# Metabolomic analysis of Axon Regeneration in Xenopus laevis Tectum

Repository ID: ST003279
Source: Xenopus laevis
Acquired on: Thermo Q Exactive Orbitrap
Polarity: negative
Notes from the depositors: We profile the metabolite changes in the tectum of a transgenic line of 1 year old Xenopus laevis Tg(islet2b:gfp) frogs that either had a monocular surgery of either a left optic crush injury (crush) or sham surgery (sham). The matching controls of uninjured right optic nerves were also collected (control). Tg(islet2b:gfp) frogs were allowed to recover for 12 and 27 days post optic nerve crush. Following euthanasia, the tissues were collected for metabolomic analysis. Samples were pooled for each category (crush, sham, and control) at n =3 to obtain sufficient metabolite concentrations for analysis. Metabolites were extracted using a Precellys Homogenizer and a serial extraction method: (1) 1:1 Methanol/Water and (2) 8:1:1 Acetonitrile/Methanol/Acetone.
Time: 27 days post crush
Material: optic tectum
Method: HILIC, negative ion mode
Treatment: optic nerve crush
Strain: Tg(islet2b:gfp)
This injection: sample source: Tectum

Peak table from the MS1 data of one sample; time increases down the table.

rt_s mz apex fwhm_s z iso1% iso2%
231 191.8546 8.7e3 4 - - -
231 381.1604 8.6e3 14 - - -
231 129.9748 8.6e3 5 - - -
231 123.9010 8.1e3 8 - - -
231 214.1346 8.0e3 17 1 21 -
231 173.0844 7.1e3 10 - - -
231 126.8800 6.8e3 5 - - -
231 178.8149 6.2e3 4 - - -
231 185.8652 5.9e3 4 - - -
231 305.9635 5.7e3 7 - - -
231 245.9474 5.3e3 4 - - -
231 384.9359 5.0e3 5 - - -
231 267.9531 4.8e3 3 - - -
231 145.9409 4.6e3 5 - - -
231 155.9697 4.6e3 18 - - -
231 188.9326 4.2e3 4 - - -
231 235.9261 4.1e3 6 - - -
231 114.0163 3.9e3 5 - - -
231 236.0959 3.9e3 7 - - -
231 262.9763 3.9e3 5 - - -
231 176.8167 3.8e3 10 - - -
231 125.8992 3.7e3 10 - - -
231 256.8221 3.7e3 3 - - -
231 284.0810 3.6e3 13 - - -
231 206.0126 3.4e3 7 - - -
231 159.8686 3.4e3 4 - - -
231 177.8442 3.3e3 4 - - -
231 182.0220 3.1e3 9 - - -
231 156.0558 3.1e3 5 - - -
231 222.8297 3.1e3 9 - - -
231 159.8779 3.0e3 6 - - -
231 119.9459 2.8e3 10 - - -
231 253.8269 2.8e3 4 - - -
231 144.8940 2.8e3 23 - - -
231 314.1127 2.8e3 6 - - -
231 150.9407 2.7e3 4 - - -
231 164.0041 2.7e3 9 - - -
231 146.9651 2.5e3 4 - - -
231 167.9311 2.5e3 12 - - -
231 243.7553 2.4e3 3 - - -
231 566.3471 2.2e3 6 - - -
231 224.8267 2.1e3 14 - - -
231 211.8055 2.1e3 7 - - -
231 524.2789 2.0e3 10 - - -
231 87.7219 1.8e3 13 - - -
231 232.1091 1.8e3 18 - - -
231 789.4902 1.7e3 5 - - -
231 236.0807 1.6e3 16 - - -
231 239.7603 1.6e3 26 - - -
231 157.9668 1.5e3 7 - - -
232 144.9909 8.6e3 25 - - -
234 179.8619 2.4e3 29 - - -
234 180.9887 1.4e3 16 - - -
235 178.9767 1.4e4 17 - - -
235 84.9894 1.9e3 14 - - -
236 112.9865 3.4e3 13 - - -
236 105.9593 2.3e3 21 - - -
236 144.8932 1.8e3 37 - - -
236 110.9989 1.7e3 15 - - -
236 227.7934 1.6e3 15 - - -
237 169.8329 3.2e3 27 - - -
237 241.7578 2.0e3 31 - - -
237 418.0812 1.6e3 21 - - -
237 153.9913 1.6e3 20 - - -
238 84.9499 3.7e4 4 - - -
238 158.8459 3.1e4 4 - - -
238 182.9880 1.7e3 31 - - -
238 180.8123 1.7e3 21 - - -
239 179.9021 1.1e4 4 - - -
239 197.8027 3.5e3 10 - - -
239 383.1575 2.1e3 8 - - -
239 87.7176 1.8e3 21 - - -
239 206.7889 1.7e3 9 - - -
239 164.8992 1.5e3 18 - - -
241 248.9606 3.6e4 4 - - -
241 189.9310 3.5e4 5 - - -
241 128.9586 3.5e4 7 - - -
241 255.8222 3.4e4 7 - - -
241 257.8193 3.3e4 7 - - -
241 316.9481 1.8e4 4 - - -
241 421.2271 1.8e4 4 1 24 -
241 146.9377 1.3e4 10 - - -
241 174.9554 1.2e4 7 - - -
241 191.8546 1.2e4 7 - - -
241 137.0082 1.2e4 4 - - -
241 259.8164 1.2e4 6 - - -
241 158.9778 1.1e4 5 - - -
241 159.8444 1.1e4 6 - - -
241 129.9748 9.9e3 5 - - -
241 219.8551 9.3e3 6 - - -
241 145.9408 9.1e3 4 - - -
241 384.9358 8.8e3 5 - - -
241 186.1031 8.4e3 8 1 15 -
241 204.9437 7.9e3 5 - - -
241 118.9297 7.7e3 5 - - -
241 196.9465 7.5e3 8 - - -
241 181.8992 7.2e3 6 - - -
241 151.0253 7.1e3 5 - - -
241 264.9347 6.8e3 8 - - -
241 332.9222 6.8e3 4 - - -
241 128.8771 6.1e3 5 - - -
241 248.8871 5.6e3 6 - - -
241 452.9232 5.6e3 5 - - -
241 159.8779 5.2e3 6 - - -
241 192.9284 5.1e3 9 - - -
241 127.0003 5.0e3 9 - - -
241 162.8348 4.9e3 7 - - -
241 176.8167 4.7e3 6 - - -
241 214.8797 4.7e3 6 - - -
241 119.9459 4.5e3 10 - - -
241 203.9469 4.4e3 5 - - -
241 250.1118 4.0e3 5 - - -
241 104.9527 3.5e3 7 - - -
241 146.9651 3.5e3 5 - - -
241 249.9421 3.4e3 7 - - -
241 311.1690 3.4e3 3 - - -
241 238.9315 3.4e3 6 - - -
241 148.9489 3.3e3 5 - - -
241 141.8671 3.2e3 8 - - -
241 140.9118 3.2e3 9 - - -
241 256.8220 3.1e3 5 - - -
241 125.8992 2.9e3 9 - - -
241 184.8859 2.9e3 6 - - -
241 197.8893 2.9e3 10 - - -
241 188.9326 2.8e3 10 - - -
241 325.1847 2.8e3 12 - - -
241 309.9586 2.8e3 4 - - -
241 298.0967 2.7e3 13 - - -
241 186.8636 2.7e3 12 - - -
241 161.8750 2.7e3 13 - - -
241 267.8483 2.5e3 5 - - -
241 218.8170 2.4e3 6 - - -
241 220.8140 2.4e3 18 - - -
241 520.9109 2.3e3 5 - - -
241 263.1152 2.3e3 9 - - -
241 270.0654 2.3e3 7 - - -
241 238.8582 2.3e3 17 - - -
241 167.9310 2.3e3 6 - - -
241 224.8033 2.2e3 6 - - -
241 207.9183 2.2e3 12 - - -
241 213.8026 2.2e3 16 - - -
241 240.8553 2.1e3 10 - - -
241 178.9037 1.9e3 17 - - -
241 192.0509 1.9e3 6 - - -
241 143.8642 1.9e3 8 - - -
241 159.8593 1.9e3 24 - - -
241 210.8235 1.9e3 6 - - -
241 306.9194 1.8e3 16 - - -
241 789.4684 1.8e3 6 - - -
241 194.9238 1.8e3 9 - - -
241 166.9236 1.7e3 8 - - -
241 152.9246 1.6e3 6 - - -
241 117.0182 1.6e3 9 - - -
241 138.9059 1.6e3 7 - - -
241 209.0613 1.6e3 9 - - -
241 250.8842 1.4e3 14 - - -
241 339.2002 1.4e3 6 - - -
243 170.8701 4.1e4 6 - - -
243 180.8990 2.9e4 7 - - -
243 172.8672 2.6e4 6 - - -
243 169.8732 1.5e4 6 - - -
243 102.9556 1.1e4 4 - - -
243 126.8800 9.1e3 5 - - -
243 214.1346 8.7e3 7 - - -
243 182.8961 8.0e3 6 - - -
243 136.9088 7.8e3 5 - - -
243 91.0039 7.6e3 7 - - -
243 258.9161 6.2e3 4 - - -
243 142.8957 5.2e3 24 - - -
243 126.9349 5.1e3 7 - - -
243 307.9608 4.9e3 8 - - -
243 211.0648 4.5e3 25 - - -
243 174.8642 4.3e3 6 - - -
243 131.9904 3.9e3 8 - - -
243 168.8748 3.2e3 9 - - -
243 222.0801 3.2e3 24 - - -
243 157.8622 3.2e3 5 - - -
243 150.9407 3.1e3 10 - - -
243 247.8903 2.8e3 12 - - -
243 125.8981 2.6e3 12 - - -
243 130.9557 2.5e3 23 - - -
243 135.9119 2.5e3 6 - - -
243 225.0193 1.8e3 16 - - -
243 120.9268 1.8e3 16 - - -
243 325.8334 1.8e3 12 - - -
243 227.0163 1.6e3 16 - - -
243 226.9658 1.5e3 27 - - -
243 224.0772 1.4e3 6 - - -
245 87.7202 1.7e3 30 - - -
246 87.7254 1.5e3 4 - - -
248 180.8990 1.9e4 7 - - -
248 138.8592 7.7e3 3 - - -
248 253.8269 3.5e3 13 - - -
248 219.8452 1.7e3 16 - - -
251 193.8150 2.4e4 4 - - -
251 160.8423 2.1e4 6 - - -
253 105.0181 8.4e3 3 - - -
254 134.8639 3.9e4 4 - - -
254 82.9529 3.2e4 6 - - -
254 134.8648 2.7e4 5 - - -
254 180.9724 2.2e4 6 - - -
254 92.0058 1.9e4 3 - - -
254 128.9585 1.3e4 5 - - -
254 196.8109 1.2e4 10 - - -
254 92.9268 1.1e4 4 - - -
254 93.0067 1.1e4 4 - - -
254 129.9934 7.0e3 4 - - -
254 94.9239 5.9e3 3 - - -
254 441.6816 4.8e3 7 - - -
254 164.8387 4.6e3 4 - - -
254 131.9905 4.6e3 14 - - -
254 116.0028 3.2e3 4 - - -
254 443.6785 2.9e3 16 - - -
254 261.8134 2.8e3 10 - - -
254 162.8345 2.7e3 9 - - -
254 202.8021 1.8e3 14 - - -
254 166.8358 1.6e3 14 - - -
254 140.9171 1.6e3 10 - - -
258 190.9279 1.4e4 4 - - -
258 163.8462 3.3e3 31 - - -
259 102.9556 1.4e4 4 - - -
259 105.0181 1.3e4 4 - - -
259 104.9526 4.1e3 4 - - -
259 203.8440 3.7e3 13 - - -
259 174.0450 3.5e3 4 - - -
259 108.9008 3.5e3 17 - - -
259 186.1031 2.9e3 5 - - -
259 116.0028 2.0e3 5 - - -
259 96.9589 1.9e3 4 - - -
259 789.4970 1.6e3 19 - - -
259 172.8705 1.5e3 12 - - -
260 82.9529 3.4e4 4 - - -
260 193.8151 3.1e4 6 - - -
260 159.8443 3.1e4 6 - - -
260 134.8651 2.5e4 5 - - -
260 92.0058 2.5e4 4 - - -
260 166.8324 2.2e4 6 - - -
260 209.8334 2.1e4 7 - - -
260 163.8386 1.9e4 6 - - -
260 259.8164 1.8e4 5 - - -
260 180.8990 1.6e4 4 - - -
260 92.9268 1.4e4 4 - - -
260 218.0932 1.3e4 5 - - -
260 187.8605 1.3e4 5 - - -
260 169.8732 1.2e4 7 - - -
260 248.9605 1.2e4 6 - - -
260 84.9499 1.2e4 5 - - -
260 128.9586 1.2e4 5 - - -
260 219.8551 1.2e4 5 - - -
260 189.9310 1.1e4 5 - - -
260 171.8703 1.1e4 6 - - -
260 221.8522 1.0e4 6 - - -
260 174.9554 9.5e3 4 - - -
260 179.9021 8.6e3 4 - - -
260 94.9239 8.0e3 5 - - -
260 189.8575 7.7e3 7 - - -
260 203.7987 6.1e3 6 - - -
260 176.0422 5.5e3 4 - - -
260 256.8220 4.3e3 7 - - -
260 215.8682 3.9e3 7 - - -
260 439.6846 3.7e3 6 - - -
260 181.8992 3.6e3 5 - - -
260 184.0740 3.5e3 5 - - -
260 223.8492 3.5e3 4 - - -
260 217.8653 3.1e3 6 - - -
260 157.8622 2.5e3 6 - - -
260 237.8613 2.5e3 32 - - -
260 497.7264 2.3e3 5 - - -
260 789.4775 2.2e3 8 - - -
260 156.8948 2.1e3 10 - - -
260 70.9448 1.9e3 7 - - -
260 87.7209 1.8e3 17 - - -
260 117.9999 1.7e3 4 - - -
260 437.6877 1.7e3 14 - - -
260 287.7150 1.5e3 8 - - -
266 92.0058 1.8e4 4 - - -
266 219.8551 1.4e4 4 - - -
266 178.0392 1.4e3 23 - - -
269 180.9724 1.4e4 7 - - -
270 170.8701 3.0e4 15 - - -
270 193.8151 2.2e4 9 - - -
270 190.9279 1.8e4 4 - - -
270 136.8621 1.5e4 4 - - -
270 174.9554 1.3e4 9 - - -
270 128.9585 1.2e4 4 - - -
270 189.9310 1.1e4 3 - - -
270 176.0422 9.6e3 9 - - -
270 194.1029 9.5e3 13 - - -
270 189.8575 9.3e3 3 - - -
270 184.0740 8.8e3 8 - - -
270 136.8609 5.9e3 4 - - -
270 264.9347 4.3e3 17 - - -
270 258.8191 3.8e3 18 - - -
270 186.0710 2.8e3 9 - - -
270 154.8977 2.6e3 19 - - -
270 219.8448 2.1e3 7 - - -
270 127.8801 2.0e3 8 - - -
270 194.9148 2.0e3 14 - - -
270 87.7175 1.7e3 12 - - -
270 495.7293 1.7e3 14 - - -
270 172.9406 1.7e3 17 - - -
271 82.9529 2.9e4 6 - - -
271 92.0058 2.2e4 8 - - -
271 102.9556 1.3e4 7 - - -
271 84.9499 1.0e4 6 - - -
271 104.9527 4.4e3 7 - - -
271 181.8992 4.4e3 9 - - -
271 96.9589 3.8e3 6 - - -
271 501.7205 1.8e3 13 - - -
271 173.0843 1.5e3 10 - - -
273 118.9297 4.3e3 17 - - -
273 196.9465 4.1e3 17 - - -
273 332.9222 2.9e3 16 - - -
273 235.9260 2.5e3 13 - - -
273 452.9234 2.4e3 14 - - -
273 127.0002 2.3e3 12 - - -
273 188.9326 2.3e3 13 - - -
273 145.9408 2.1e3 14 - - -
273 125.8831 1.9e3 10 - - -
273 182.8994 1.9e3 14 - - -
273 87.7204 1.7e3 9 - - -
273 400.9096 1.5e3 13 - - -
273 993.5195 1.4e3 8 - - -
273 155.8734 1.4e3 10 - - -
273 170.8719 1.4e3 12 - - -
274 158.8459 3.6e4 7 - - -
274 134.8639 3.4e4 8 - - -
274 161.8415 3.4e4 9 - - -
274 180.9724 2.7e4 7 - - -
274 159.8444 2.4e4 9 - - -
274 172.8672 2.1e4 15 - - -
274 166.8324 2.1e4 9 - - -
274 248.9606 1.9e4 9 - - -
274 259.8164 1.8e4 9 - - -
274 163.8386 1.7e4 9 - - -
274 180.8990 1.7e4 5 - - -
274 189.9310 1.4e4 6 - - -
274 219.8551 1.2e4 8 - - -
274 218.0932 1.2e4 9 - - -
274 179.9021 1.1e4 9 - - -
274 316.9482 9.4e3 4 - - -
274 171.8703 9.2e3 9 - - -
274 265.8512 7.9e3 13 - - -
274 164.9265 6.3e3 9 - - -
274 126.8800 5.5e3 14 - - -
274 200.8050 5.5e3 9 - - -
274 256.0496 5.5e3 10 - - -
274 384.9358 5.3e3 4 - - -
274 165.8357 5.1e3 12 - - -
274 170.9435 5.0e3 17 - - -
274 146.9377 4.8e3 14 - - -
274 203.7987 4.4e3 17 - - -
274 253.8269 4.2e3 18 - - -
274 119.9459 3.8e3 4 - - -
274 421.2271 3.5e3 17 - - -
274 219.8452 2.6e3 8 - - -
274 138.9059 2.1e3 12 - - -
274 87.7212 2.0e3 10 - - -
274 258.9161 2.0e3 13 - - -
274 191.8546 2.0e3 16 - - -
274 156.8948 1.5e3 19 - - -
274 125.8984 1.5e3 16 - - -
274 203.9467 1.4e3 12 - - -
274 232.9147 1.4e3 13 - - -
275 209.8334 1.8e4 16 - - -
275 187.8605 1.5e4 7 - - -
275 189.8575 9.9e3 7 - - -
275 136.9088 4.0e3 12 - - -
276 182.8961 7.1e3 15 - - -
276 128.8770 4.0e3 13 - - -
276 179.8412 2.7e3 17 - - -
276 248.8871 2.3e3 14 - - -
276 214.1346 2.0e3 20 - - -
276 221.8004 1.5e3 12 - - -
276 287.7151 1.4e3 14 - - -
276 238.8581 1.4e3 13 - - -
279 180.8990 2.0e4 6 - - -
279 102.9556 1.5e4 6 - - -
279 169.8732 1.2e4 6 - - -
279 439.6845 5.8e3 8 - - -
279 441.6813 5.4e3 14 - - -
279 162.8418 5.1e3 10 - - -
279 499.7235 4.7e3 14 - - -
279 238.9316 4.7e3 17 - - -
279 164.8384 4.7e3 6 - - -
279 192.9283 4.4e3 8 - - -
279 123.9010 4.3e3 10 - - -
279 223.8493 4.2e3 13 - - -
279 497.7266 4.1e3 7 - - -
279 204.9437 3.8e3 9 - - -
279 174.8643 3.6e3 9 - - -
279 267.8482 3.6e3 13 - - -
279 108.9008 3.5e3 16 - - -
279 91.0041 3.4e3 7 - - -
279 261.8134 2.8e3 13 - - -
279 166.9236 2.8e3 15 - - -
279 443.6786 2.7e3 8 - - -
279 159.8592 2.5e3 12 - - -
279 172.8705 2.4e3 7 - - -
279 467.7160 2.4e3 6 - - -
